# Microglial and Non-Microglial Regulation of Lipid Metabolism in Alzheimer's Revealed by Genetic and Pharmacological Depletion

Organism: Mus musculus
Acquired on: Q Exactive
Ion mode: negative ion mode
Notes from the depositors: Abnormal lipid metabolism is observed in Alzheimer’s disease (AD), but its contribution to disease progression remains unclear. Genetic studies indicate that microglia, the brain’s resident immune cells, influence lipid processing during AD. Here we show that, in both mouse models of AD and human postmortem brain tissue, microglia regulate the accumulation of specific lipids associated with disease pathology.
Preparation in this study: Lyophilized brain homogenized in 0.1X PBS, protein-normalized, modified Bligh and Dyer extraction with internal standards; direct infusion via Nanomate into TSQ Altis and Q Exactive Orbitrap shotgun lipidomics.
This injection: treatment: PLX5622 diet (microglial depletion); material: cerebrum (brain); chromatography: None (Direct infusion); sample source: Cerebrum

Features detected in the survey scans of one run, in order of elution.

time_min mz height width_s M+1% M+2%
3.00 552.221 5.7e3 5 - -
3.01 902.931 8.7e3 31 - -
3.01 752.846 8.1e3 9 - -
3.01 727.506 7.4e3 8 - -
3.02 674.396 9.1e3 5 - -
3.02 735.476 8.9e3 17 - -
3.02 858.925 8.3e3 4 - -
3.02 703.402 7.9e3 8 - -
3.02 802.557 7.5e3 4 - -
3.02 793.360 7.1e3 4 - -
3.02 854.494 6.5e3 3 - -
3.02 654.310 5.4e3 3 - -
3.03 950.507 1.1e4 5 - -
3.03 764.342 9.7e3 5 - -
3.03 670.274 9.0e3 6 - -
3.03 827.941 7.9e3 22 109 -
3.03 772.483 7.7e3 5 - -
3.03 641.294 7.4e3 13 - -
3.03 856.927 6.2e3 6 - -
3.04 819.531 8.9e3 10 - -
3.04 644.556 5.7e3 6 - -
3.04 675.939 7.9e3 28 - -
3.04 573.491 5.1e3 6 - -
3.05 603.321 7.7e3 14 - -
3.05 701.529 7.3e3 4 - -
3.05 918.945 6.4e3 7 - -
3.06 728.009 1.0e4 6 - -
3.06 724.985 1.0e4 31 - -
3.06 747.477 9.2e3 7 - -
3.06 989.775 8.1e3 6 - -
3.06 843.529 7.9e3 6 - -
3.06 944.420 7.0e3 4 - -
3.06 838.537 6.9e3 9 - -
3.06 807.547 5.9e3 7 - -
3.06 920.330 5.5e3 6 - -
3.07 960.786 1.0e4 5 - -
3.08 717.524 8.5e3 18 - -
3.08 726.498 8.3e3 6 - -
3.08 781.532 7.1e3 6 - -
3.08 924.456 6.8e3 7 - -
